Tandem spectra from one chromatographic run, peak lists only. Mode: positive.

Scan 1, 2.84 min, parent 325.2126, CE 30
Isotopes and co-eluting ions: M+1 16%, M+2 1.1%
Strong (over 20%): 325.213
Weak (up to 20%): 197.905

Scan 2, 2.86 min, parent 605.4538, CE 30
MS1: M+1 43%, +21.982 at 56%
Strong (over 20%): 325.213

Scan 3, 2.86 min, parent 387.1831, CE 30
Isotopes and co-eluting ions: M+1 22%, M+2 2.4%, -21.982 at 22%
Strong (over 20%): 387.184
Weak (up to 20%): 96.791 123.092 133.643 177.347 201.487 272.449 374.775

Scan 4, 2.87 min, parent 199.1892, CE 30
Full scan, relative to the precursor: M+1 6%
Strong (over 20%): 199.189
Weak (up to 20%): 74.097 83.086

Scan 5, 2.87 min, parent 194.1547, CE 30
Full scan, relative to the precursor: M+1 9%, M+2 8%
Strong (over 20%): 194.155
Weak (up to 20%): 98.060 104.071 135.045

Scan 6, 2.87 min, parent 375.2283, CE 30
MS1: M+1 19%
Strong (over 20%): 375.228
Weak (up to 20%): 188.197

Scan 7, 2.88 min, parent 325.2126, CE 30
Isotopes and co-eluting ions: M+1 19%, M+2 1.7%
Strong (over 20%): 325.213
Weak (up to 20%): 201.988

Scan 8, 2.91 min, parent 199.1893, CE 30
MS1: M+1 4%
Strong (over 20%): 199.189
Weak (up to 20%): 74.097

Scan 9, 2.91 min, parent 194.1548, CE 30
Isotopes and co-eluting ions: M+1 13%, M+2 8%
Strong (over 20%): 194.155
Weak (up to 20%): 98.061 135.044

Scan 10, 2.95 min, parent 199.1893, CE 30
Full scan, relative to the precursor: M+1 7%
Strong (over 20%): 199.189
Weak (up to 20%): 74.097

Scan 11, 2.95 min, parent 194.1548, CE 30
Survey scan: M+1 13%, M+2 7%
Strong (over 20%): 194.155
Weak (up to 20%): 98.060 135.045

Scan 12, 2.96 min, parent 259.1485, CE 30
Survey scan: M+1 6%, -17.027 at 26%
Strong (over 20%): 78.009 79.761 90.219 102.656 189.404 202.538 209.550

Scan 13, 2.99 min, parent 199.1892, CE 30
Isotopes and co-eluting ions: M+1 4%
Strong (over 20%): 199.189
Weak (up to 20%): 74.097

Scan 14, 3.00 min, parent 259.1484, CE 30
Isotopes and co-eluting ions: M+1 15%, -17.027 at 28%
Strong (over 20%): 72.456 80.948 90.220

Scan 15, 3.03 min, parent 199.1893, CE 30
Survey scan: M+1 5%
Strong (over 20%): 199.189
Weak (up to 20%): 74.097 100.076

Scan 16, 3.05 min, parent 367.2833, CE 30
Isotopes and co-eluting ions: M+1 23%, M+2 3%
Strong (over 20%): 367.283
Weak (up to 20%): 197.052

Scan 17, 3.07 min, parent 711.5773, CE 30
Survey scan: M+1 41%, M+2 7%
Strong (over 20%): 367.283

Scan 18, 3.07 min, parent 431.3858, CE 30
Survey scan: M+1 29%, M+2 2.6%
Strong (over 20%): 81.070 83.086 341.037

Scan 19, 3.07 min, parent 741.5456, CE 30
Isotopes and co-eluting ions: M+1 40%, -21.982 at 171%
Strong (over 20%): 741.546
Weak (up to 20%): 315.228 415.262 449.306 489.301

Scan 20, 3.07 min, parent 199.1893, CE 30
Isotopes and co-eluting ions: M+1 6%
Strong (over 20%): 199.189
Weak (up to 20%): 74.097

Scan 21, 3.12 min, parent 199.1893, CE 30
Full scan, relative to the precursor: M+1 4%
Strong (over 20%): 199.189
Weak (up to 20%): 74.097 83.086

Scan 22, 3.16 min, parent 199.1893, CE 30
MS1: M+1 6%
Strong (over 20%): 199.189
Weak (up to 20%): 74.097 84.089

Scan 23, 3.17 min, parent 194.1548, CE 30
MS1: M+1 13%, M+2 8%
Strong (over 20%): 194.155
Weak (up to 20%): 98.060 135.044

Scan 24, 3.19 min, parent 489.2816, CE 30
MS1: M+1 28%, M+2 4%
Strong (over 20%): 90.977 421.294

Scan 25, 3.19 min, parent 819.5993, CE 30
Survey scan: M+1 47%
Strong (over 20%): 421.294

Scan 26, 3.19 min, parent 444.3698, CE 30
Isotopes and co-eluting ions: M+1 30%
Strong (over 20%): 172.480 197.673 238.701
Weak (up to 20%): 74.405 418.907

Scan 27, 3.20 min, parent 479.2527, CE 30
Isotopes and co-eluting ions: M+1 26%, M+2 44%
Strong (over 20%): 80.948
Weak (up to 20%): 88.112 421.295

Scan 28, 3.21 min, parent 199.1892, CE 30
Strong (over 20%): 199.189
Weak (up to 20%): 74.097 84.090

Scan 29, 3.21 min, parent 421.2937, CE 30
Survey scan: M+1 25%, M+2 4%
Strong (over 20%): 421.294
Weak (up to 20%): 340.072

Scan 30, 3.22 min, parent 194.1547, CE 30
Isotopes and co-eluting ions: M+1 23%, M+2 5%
Strong (over 20%): 194.155
Weak (up to 20%): 98.060 104.071 135.044

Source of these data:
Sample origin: Homo sapiens
Acquired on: Thermo Q Exactive Plus Orbitrap
Sample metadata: time: time point 3; material: jejunum lumen supernatant; method: CSH, positive mode; factor: Time point 3
Title: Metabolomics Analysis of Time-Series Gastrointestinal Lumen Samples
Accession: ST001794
